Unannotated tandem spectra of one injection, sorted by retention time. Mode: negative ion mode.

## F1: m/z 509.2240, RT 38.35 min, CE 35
low, ≤ 10 %:
462.385
high, > 50 %:
463.330

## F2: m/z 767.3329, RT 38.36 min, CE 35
low, ≤ 10 %:
307.192 / 722.893 / 543.384 / 705.163 / 749.473 / 501.291 / 505.365 / 627.294 / 748.569 / 681.111 / 735.300 / 591.337 / 634.643 / 587.329
mid, 10–50 %:
605.525 / 723.494
high, > 50 %:
327.164

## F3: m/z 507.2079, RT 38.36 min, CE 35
low, ≤ 10 %:
447.218 / 174.978 / 389.340 / 157.034 / 488.276 / 335.252 / 173.004
mid, 10–50 %:
489.373
high, > 50 %:
461.271

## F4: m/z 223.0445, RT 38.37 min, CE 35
high, > 50 %:
122.968

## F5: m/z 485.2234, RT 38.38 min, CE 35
high, > 50 %:
439.283

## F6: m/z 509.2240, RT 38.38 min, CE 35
high, > 50 %:
463.236

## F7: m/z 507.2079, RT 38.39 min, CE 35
low, ≤ 10 %:
174.895 / 172.965 / 471.317 / 157.050 / 335.250 / 303.232
mid, 10–50 %:
447.300 / 489.384
high, > 50 %:
461.305

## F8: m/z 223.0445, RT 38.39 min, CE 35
high, > 50 %:
122.831

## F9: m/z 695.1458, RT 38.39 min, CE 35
mid, 10–50 %:
573.320 / 532.309 / 621.413 / 651.376 / 593.364 / 659.374 / 649.613 / 413.437 / 566.239 / 617.885 / 335.301 / 223.054 / 647.586 / 635.027 / 513.979 / 563.524
high, > 50 %:
677.626 / 663.472

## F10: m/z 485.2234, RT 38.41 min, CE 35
high, > 50 %:
439.329

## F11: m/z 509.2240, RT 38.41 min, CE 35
high, > 50 %:
463.332

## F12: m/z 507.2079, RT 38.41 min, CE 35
low, ≤ 10 %:
174.969 / 447.362 / 471.394 / 215.002 / 335.244 / 331.105
mid, 10–50 %:
489.368
high, > 50 %:
461.331

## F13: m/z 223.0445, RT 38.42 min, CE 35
high, > 50 %:
122.903

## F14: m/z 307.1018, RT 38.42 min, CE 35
low, ≤ 10 %:
142.886 / 289.014 / 100.913 / 96.872 / 225.168 / 218.919 / 179.065 / 242.943 / 245.109 / 125.108
mid, 10–50 %:
158.980 / 112.893 / 207.030
high, > 50 %:
263.122 / 160.923

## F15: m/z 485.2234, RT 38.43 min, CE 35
high, > 50 %:
439.362

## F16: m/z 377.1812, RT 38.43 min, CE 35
low, ≤ 10 %:
349.298 / 251.144 / 327.289 / 317.253 / 153.021 / 219.248 / 298.346 / 334.056 / 161.012 / 275.205 / 329.331
mid, 10–50 %:
295.026 / 215.106 / 315.275 / 333.179 / 179.074
high, > 50 %:
331.297 / 359.227

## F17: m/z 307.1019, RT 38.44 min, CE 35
low, ≤ 10 %:
263.228 / 160.887
high, > 50 %:
98.919

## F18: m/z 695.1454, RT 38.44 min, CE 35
low, ≤ 10 %:
577.269 / 385.207 / 633.540 / 594.475 / 327.035 / 519.297 / 619.461 / 329.122 / 317.374
mid, 10–50 %:
558.643 / 676.643 / 647.609 / 417.223
high, > 50 %:
663.383 / 651.424 / 650.589 / 677.401 / 645.583

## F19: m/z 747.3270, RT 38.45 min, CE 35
low, ≤ 10 %:
685.227 / 729.272 / 305.109 / 499.183 / 625.388 / 657.399 / 586.334 / 523.356 / 711.217 / 573.537 / 485.432 / 701.488
mid, 10–50 %:
571.429
high, > 50 %:
703.230 / 307.222

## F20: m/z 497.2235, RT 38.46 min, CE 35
low, ≤ 10 %:
291.051 / 455.352 / 450.203 / 399.415 / 255.257 / 435.452 / 421.130
mid, 10–50 %:
175.106 / 379.404 / 451.267 / 461.390 / 156.935 / 391.346 / 417.372 / 161.031
high, > 50 %:
321.218 / 479.297 / 437.311

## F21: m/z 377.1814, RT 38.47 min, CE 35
low, ≤ 10 %:
295.275 / 333.183 / 317.222 / 168.875 / 344.999 / 323.395
mid, 10–50 %:
359.227
high, > 50 %:
331.230

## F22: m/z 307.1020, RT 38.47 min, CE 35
low, ≤ 10 %:
162.916 / 226.791 / 212.909 / 253.264 / 97.030 / 206.904 / 113.146 / 142.932 / 171.099 / 219.052 / 179.086 / 261.023 / 100.872
mid, 10–50 %:
160.937
high, > 50 %:
263.148

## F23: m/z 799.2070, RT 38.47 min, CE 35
low, ≤ 10 %:
283.169 / 341.166 / 313.161 / 240.155 / 239.149 / 255.149 / 605.274 / 673.267 / 755.484 / 485.229 / 731.275 / 499.029 / 383.254 / 254.248
mid, 10–50 %:
284.153 / 298.283
high, > 50 %:
299.132 / 623.271

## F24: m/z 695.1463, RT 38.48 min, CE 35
low, ≤ 10 %:
420.396 / 597.309 / 641.331 / 617.367
mid, 10–50 %:
486.149 / 591.352 / 519.394 / 533.172 / 645.460 / 614.676 / 613.553 / 602.319 / 485.241 / 518.593 / 650.298
high, > 50 %:
663.476 / 677.435 / 651.364

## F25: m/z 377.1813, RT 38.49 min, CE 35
low, ≤ 10 %:
354.365 / 333.301 / 330.220 / 215.105 / 143.150 / 124.886 / 359.221 / 357.252 / 295.304
high, > 50 %:
331.263

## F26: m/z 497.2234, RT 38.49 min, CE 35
low, ≤ 10 %:
379.415 / 455.359 / 391.464 / 435.209 / 436.294 / 293.002 / 417.288 / 452.509 / 335.222
mid, 10–50 %:
174.929 / 451.288 / 160.907 / 156.837 / 461.305 / 453.125
high, > 50 %:
321.214 / 479.292 / 437.331

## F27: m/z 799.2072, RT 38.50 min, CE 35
low, ≤ 10 %:
605.212 / 239.179 / 485.299 / 240.153 / 297.130 / 353.268 / 755.391 / 767.398 / 731.352 / 371.073
mid, 10–50 %:
284.049 / 298.161 / 341.134 / 313.177 / 283.013 / 255.111
high, > 50 %:
299.187 / 623.294

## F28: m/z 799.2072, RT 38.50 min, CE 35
low, ≤ 10 %:
283.077 / 313.195 / 298.107 / 240.139 / 255.169 / 605.279 / 485.220 / 239.214 / 397.291 / 295.175 / 383.160 / 342.200
mid, 10–50 %:
624.371 / 300.176 / 284.111 / 341.155
high, > 50 %:
299.084 / 623.305

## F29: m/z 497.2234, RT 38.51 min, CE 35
low, ≤ 10 %:
345.300 / 454.391
mid, 10–50 %:
175.029 / 480.314 / 438.368 / 160.983 / 157.022 / 417.438 / 379.346 / 380.350 / 322.282 / 410.090 / 435.459 / 391.208 / 364.981
high, > 50 %:
479.242 / 321.222 / 437.344

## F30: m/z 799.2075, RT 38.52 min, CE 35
low, ≤ 10 %:
283.120 / 255.089 / 605.293 / 239.985 / 239.128 / 295.174 / 485.306 / 353.204 / 297.068 / 397.221 / 731.454 / 637.351 / 383.245
mid, 10–50 %:
313.177 / 284.062 / 341.175
high, > 50 %:
299.098 / 623.350

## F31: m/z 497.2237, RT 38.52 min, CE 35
low, ≤ 10 %:
436.281 / 365.315 / 455.022 / 303.205 / 409.153 / 435.228 / 158.892
mid, 10–50 %:
174.993 / 335.179 / 451.226 / 417.415 / 160.995 / 461.460 / 156.966 / 379.283
high, > 50 %:
321.214 / 437.367 / 479.236

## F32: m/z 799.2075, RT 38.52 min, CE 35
low, ≤ 10 %:
313.171 / 341.174 / 255.208 / 298.122 / 283.092 / 605.378 / 240.082 / 485.234 / 239.167 / 256.170 / 314.202 / 397.227 / 342.192
mid, 10–50 %:
624.245 / 300.098 / 284.143
high, > 50 %:
299.122 / 623.241

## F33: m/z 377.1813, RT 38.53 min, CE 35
low, ≤ 10 %:
296.030 / 345.252 / 169.144 / 232.144 / 348.300 / 300.257 / 246.283 / 312.301 / 316.302 / 332.751 / 325.369 / 170.135 / 346.241 / 251.187 / 172.181 / 242.967
mid, 10–50 %:
252.079
high, > 50 %:
332.137

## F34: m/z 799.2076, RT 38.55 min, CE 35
low, ≤ 10 %:
283.059 / 255.139 / 240.104 / 605.203 / 383.241 / 731.249 / 353.204 / 485.270 / 239.119 / 355.128
mid, 10–50 %:
624.278 / 300.087 / 313.170 / 284.024 / 341.111 / 298.311
high, > 50 %:
299.135 / 623.281

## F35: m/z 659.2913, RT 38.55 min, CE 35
mid, 10–50 %:
417.278 / 527.083 / 559.225 / 445.371 / 367.083 / 438.141 / 613.154 / 332.873 / 581.235 / 453.271 / 528.199 / 640.624 / 365.323 / 597.235 / 311.049 / 463.337
high, > 50 %:
615.254 / 641.394

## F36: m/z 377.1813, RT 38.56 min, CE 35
low, ≤ 10 %:
214.983 / 347.837 / 331.282 / 296.198 / 192.007 / 342.084
mid, 10–50 %:
360.097
high, > 50 %:
332.276

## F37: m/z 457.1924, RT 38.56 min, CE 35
low, ≤ 10 %:
413.990 / 229.179 / 216.942 / 397.296 / 385.304 / 429.489 / 369.063 / 319.109 / 252.136 / 310.307
mid, 10–50 %:
337.182 / 293.208 / 439.311 / 413.358 / 277.045 / 357.117 / 162.998
high, > 50 %:
411.288

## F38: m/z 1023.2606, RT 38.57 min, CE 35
low, ≤ 10 %:
1005.485 / 988.032
mid, 10–50 %:
752.477 / 583.574 / 681.638 / 611.774 / 847.554 / 779.624 / 935.401 / 732.530 / 846.313
high, > 50 %:
1004.705 / 891.239 / 966.036

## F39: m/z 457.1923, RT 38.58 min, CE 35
low, ≤ 10 %:
413.153 / 162.916
high, > 50 %:
411.236

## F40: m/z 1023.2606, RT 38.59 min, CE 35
mid, 10–50 %:
338.274 / 961.797 / 633.490 / 610.394
high, > 50 %:
937.693

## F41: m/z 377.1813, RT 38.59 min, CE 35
low, ≤ 10 %:
346.030 / 197.010 / 361.402 / 296.055 / 318.119 / 204.182 / 189.047 / 360.314 / 333.234 / 207.820 / 294.997 / 142.985 / 161.079
mid, 10–50 %:
331.371 / 291.283
high, > 50 %:
332.283

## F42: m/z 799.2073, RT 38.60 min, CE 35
low, ≤ 10 %:
283.082 / 255.064 / 285.159 / 341.149 / 314.184 / 240.012 / 313.101 / 342.246 / 732.326 / 256.144
mid, 10–50 %:
623.260 / 625.230 / 284.083 / 301.135 / 298.152
high, > 50 %:
299.135 / 624.255 / 300.121

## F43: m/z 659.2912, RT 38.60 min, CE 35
mid, 10–50 %:
527.245 / 365.198 / 615.526 / 539.280 / 436.853 / 599.514 / 325.287 / 509.127 / 640.459 / 585.253 / 241.028 / 479.414 / 497.289 / 571.153 / 481.166
high, > 50 %:
559.269 / 453.331 / 641.385

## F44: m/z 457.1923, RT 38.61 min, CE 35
high, > 50 %:
411.193

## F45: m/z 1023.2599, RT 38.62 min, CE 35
low, ≤ 10 %:
366.134
mid, 10–50 %:
1005.228 / 856.595 / 924.166 / 679.377 / 934.318 / 893.864 / 846.505 / 963.392 / 902.609 / 610.527 / 723.670 / 801.558 / 722.289 / 651.428 / 847.374
high, > 50 %:
861.146 / 979.354

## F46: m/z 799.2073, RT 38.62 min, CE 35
low, ≤ 10 %:
240.049 / 314.152 / 255.084 / 256.158 / 298.213 / 283.130 / 285.069 / 342.214 / 341.070 / 606.400
mid, 10–50 %:
625.276 / 623.298 / 284.106 / 301.193 / 313.092
high, > 50 %:
299.101 / 624.301 / 300.118

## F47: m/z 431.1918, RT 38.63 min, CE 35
low, ≤ 10 %:
179.014 / 367.285 / 222.979 / 160.981 / 205.019 / 299.082 / 187.161 / 153.142
mid, 10–50 %:
269.077
high, > 50 %:
385.174

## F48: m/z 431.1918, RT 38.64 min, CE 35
low, ≤ 10 %:
179.092 / 223.148 / 367.300 / 153.127 / 205.105 / 160.983 / 269.202
high, > 50 %:
385.180

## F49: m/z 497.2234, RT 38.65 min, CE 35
low, ≤ 10 %:
462.261 / 455.317 / 381.445
mid, 10–50 %:
439.293 / 175.012 / 480.452 / 323.202 / 438.372 / 322.276 / 463.234 / 437.332 / 321.353 / 457.235 / 156.895 / 160.905 / 380.710
high, > 50 %:
453.309 / 481.368

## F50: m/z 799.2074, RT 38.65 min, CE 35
low, ≤ 10 %:
285.091 / 639.402 / 283.065 / 255.123 / 341.165 / 313.200 / 256.113 / 240.002 / 314.100
mid, 10–50 %:
625.297 / 623.323 / 284.162 / 342.204 / 297.980 / 301.198
high, > 50 %:
299.070 / 624.281 / 300.085

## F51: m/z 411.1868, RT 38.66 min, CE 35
low, ≤ 10 %:
233.095 / 293.236
mid, 10–50 %:
161.026
high, > 50 %:
279.176

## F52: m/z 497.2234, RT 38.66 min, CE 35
low, ≤ 10 %:
417.314 / 291.167 / 391.283 / 438.245 / 365.383 / 436.434
mid, 10–50 %:
174.891 / 161.026 / 461.308 / 335.234 / 322.223 / 157.010 / 480.292 / 435.221 / 379.394
high, > 50 %:
479.326 / 321.261 / 437.328

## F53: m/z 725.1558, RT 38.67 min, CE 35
low, ≤ 10 %:
561.273 / 680.631 / 603.087 / 477.301
mid, 10–50 %:
681.336
high, > 50 %:
519.213

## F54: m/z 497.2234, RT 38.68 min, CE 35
low, ≤ 10 %:
463.268 / 437.297
mid, 10–50 %:
480.324 / 322.245 / 323.314 / 174.985 / 380.725 / 438.320 / 160.938 / 156.945 / 457.221 / 321.295 / 419.254 / 452.539 / 462.326
high, > 50 %:
453.366 / 439.221 / 481.316

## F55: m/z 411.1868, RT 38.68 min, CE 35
low, ≤ 10 %:
233.088 / 293.179
mid, 10–50 %:
160.972
high, > 50 %:
279.111

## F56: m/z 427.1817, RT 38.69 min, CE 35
low, ≤ 10 %:
365.271 / 251.035 / 378.225 / 202.215 / 262.958
mid, 10–50 %:
243.087 / 289.096 / 165.085 / 176.822 / 295.187 / 397.210 / 383.799 / 163.022 / 306.926
high, > 50 %:
383.094 / 381.305 / 264.949 / 409.301

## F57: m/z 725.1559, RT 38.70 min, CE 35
low, ≤ 10 %:
693.947 / 706.394 / 623.132 / 591.070 / 548.251 / 603.059 / 307.268 / 360.204 / 658.482 / 549.334 / 677.431 / 364.073 / 462.207 / 401.323
mid, 10–50 %:
561.281 / 707.440
high, > 50 %:
519.211 / 681.287

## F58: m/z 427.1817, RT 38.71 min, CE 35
high, > 50 %:
381.321

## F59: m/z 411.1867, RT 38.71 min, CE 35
low, ≤ 10 %:
233.149 / 293.136 / 125.034
mid, 10–50 %:
160.949
high, > 50 %:
279.194

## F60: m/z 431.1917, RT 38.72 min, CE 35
low, ≤ 10 %:
223.213 / 160.976 / 224.121
high, > 50 %:
385.193 / 386.259

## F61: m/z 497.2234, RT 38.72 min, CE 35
low, ≤ 10 %:
391.253 / 435.296 / 462.300 / 455.316
mid, 10–50 %:
175.017 / 365.227 / 157.096 / 335.226 / 438.214 / 160.968 / 461.358 / 379.379 / 322.291 / 480.250 / 417.316
high, > 50 %:
321.197 / 479.274 / 437.318

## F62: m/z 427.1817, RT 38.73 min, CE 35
high, > 50 %:
381.323

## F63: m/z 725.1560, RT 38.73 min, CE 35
low, ≤ 10 %:
680.605 / 707.251 / 706.244 / 603.098 / 343.269 / 638.051 / 563.219 / 637.444
mid, 10–50 %:
561.250
high, > 50 %:
519.203 / 681.384

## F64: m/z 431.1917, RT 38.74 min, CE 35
low, ≤ 10 %:
223.161 / 161.027
high, > 50 %:
385.185 / 386.264

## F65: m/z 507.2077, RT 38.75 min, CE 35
low, ≤ 10 %:
336.146 / 462.261 / 337.240 / 471.354 / 448.254 / 157.044 / 161.021 / 445.378 / 389.419 / 472.253 / 376.018 / 331.185
mid, 10–50 %:
489.279 / 174.960 / 447.231 / 490.324
high, > 50 %:
461.266 / 335.119

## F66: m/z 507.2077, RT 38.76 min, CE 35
low, ≤ 10 %:
489.347 / 335.167 / 175.033
high, > 50 %:
461.258

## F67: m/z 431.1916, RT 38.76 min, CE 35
low, ≤ 10 %:
386.212 / 223.058
high, > 50 %:
385.210

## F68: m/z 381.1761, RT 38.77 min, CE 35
low, ≤ 10 %:
233.155
mid, 10–50 %:
161.041
high, > 50 %:
249.119

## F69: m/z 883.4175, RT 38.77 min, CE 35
mid, 10–50 %:
865.418 / 358.391 / 822.405 / 589.257 / 775.297 / 821.453 / 840.083 / 747.229 / 706.216 / 792.957 / 559.184 / 744.199 / 864.525 / 611.235
high, > 50 %:
674.329 / 837.348 / 839.366 / 692.220

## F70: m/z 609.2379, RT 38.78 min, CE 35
low, ≤ 10 %:
560.596 / 573.623 / 336.226 / 529.240 / 443.342
mid, 10–50 %:
565.537 / 519.310 / 433.397 / 549.521 / 315.281 / 285.066 / 387.065 / 489.258 / 477.216 / 326.887
high, > 50 %:
447.361 / 591.394 / 590.448

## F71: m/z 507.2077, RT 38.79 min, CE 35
low, ≤ 10 %:
335.220 / 489.350 / 175.006
high, > 50 %:
461.228

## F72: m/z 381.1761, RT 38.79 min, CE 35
low, ≤ 10 %:
161.085 / 233.161
high, > 50 %:
249.108

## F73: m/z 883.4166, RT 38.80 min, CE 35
low, ≤ 10 %:
800.369 / 521.133 / 459.376 / 729.403 / 796.343 / 417.031 / 578.857 / 793.222
mid, 10–50 %:
692.409 / 865.222 / 691.754 / 837.075 / 839.535 / 838.652 / 519.464 / 676.727 / 485.168
high, > 50 %:
674.354

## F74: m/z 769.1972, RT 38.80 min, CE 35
low, ≤ 10 %:
239.072 / 605.321 / 469.195 / 313.154 / 701.368 / 341.176 / 353.176 / 643.260 / 268.017 / 267.101 / 367.236 / 265.194
mid, 10–50 %:
284.086 / 283.136 / 255.013 / 240.077
high, > 50 %:
299.114 / 623.316

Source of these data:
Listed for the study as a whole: Petroselinum crispum, blank sample
MS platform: LTQ-FT (Thermo Fisher Scientific)
Sample: treatment: cultivation shelf grown, 34S labeled; tissue: shoot; organism: Petroselinum crispum; cultivar: Paramount
Dataset: LC-MS analysis of parsley
Accession: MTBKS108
